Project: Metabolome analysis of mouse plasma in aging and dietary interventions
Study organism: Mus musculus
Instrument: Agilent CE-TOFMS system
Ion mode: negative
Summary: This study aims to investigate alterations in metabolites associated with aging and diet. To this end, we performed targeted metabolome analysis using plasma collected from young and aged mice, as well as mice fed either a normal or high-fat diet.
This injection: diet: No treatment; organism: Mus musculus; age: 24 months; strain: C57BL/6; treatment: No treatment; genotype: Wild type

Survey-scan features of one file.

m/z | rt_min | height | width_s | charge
59.281 | 8.39 | 5.4e4 | 13 | -
119.269 | 8.44 | 3.7e4 | 9 | -
59.366 | 8.46 | 3.6e4 | 4 | -
119.441 | 8.47 | 2.2e4 | 16 | -
119.237 | 8.48 | 4.3e4 | 9 | -
59.456 | 8.52 | 2.6e4 | 11 | -
59.393 | 8.57 | 3.2e4 | 13 | -
59.979 | 8.58 | 1.4e4 | 9 | -
59.281 | 8.59 | 5.2e4 | 7 | -
119.479 | 8.61 | 2.0e4 | 11 | -
119.327 | 8.62 | 2.9e4 | 4 | -
119.269 | 8.65 | 3.8e4 | 11 | -
119.237 | 8.66 | 4.3e4 | 11 | -
70.946 | 8.77 | 3.1e4 | 49 | -
119.453 | 8.78 | 2.2e4 | 7 | -
94.989 | 8.79 | 3.7e4 | 55 | 1
72.941 | 8.82 | 2.6e4 | 41 | -
61.989 | 8.85 | 3.6e4 | 3 | -
59.281 | 8.87 | 5.6e4 | 70 | -
59.756 | 8.87 | 1.2e4 | 5 | -
119.313 | 8.88 | 3.4e4 | 36 | -
59.577 | 8.91 | 2.1e4 | 8 | -
59.393 | 8.92 | 3.4e4 | 23 | -
119.301 | 8.92 | 3.3e4 | 13 | -
119.275 | 8.94 | 4.1e4 | 13 | -
119.243 | 8.95 | 4.6e4 | 13 | -
59.478 | 8.98 | 2.6e4 | 6 | -
96.959 | 9.01 | 1.0e5 | 7 | 1
194.930 | 9.01 | 6.4e4 | 6 | -
59.983 | 9.01 | 1.3e4 | 15 | -
119.237 | 9.05 | 4.7e4 | 13 | -
119.326 | 9.05 | 3.2e4 | 13 | -
57.976 | 9.05 | 1.3e4 | 3 | -
119.269 | 9.06 | 4.1e4 | 13 | -
59.428 | 9.07 | 3.3e4 | 15 | -
59.330 | 9.08 | 4.4e4 | 750 | -
119.479 | 9.08 | 2.1e4 | 12 | -
59.308 | 9.13 | 4.7e4 | 70 | -
119.562 | 9.13 | 1.7e4 | 7 | -
59.348 | 9.17 | 3.9e4 | 750 | -
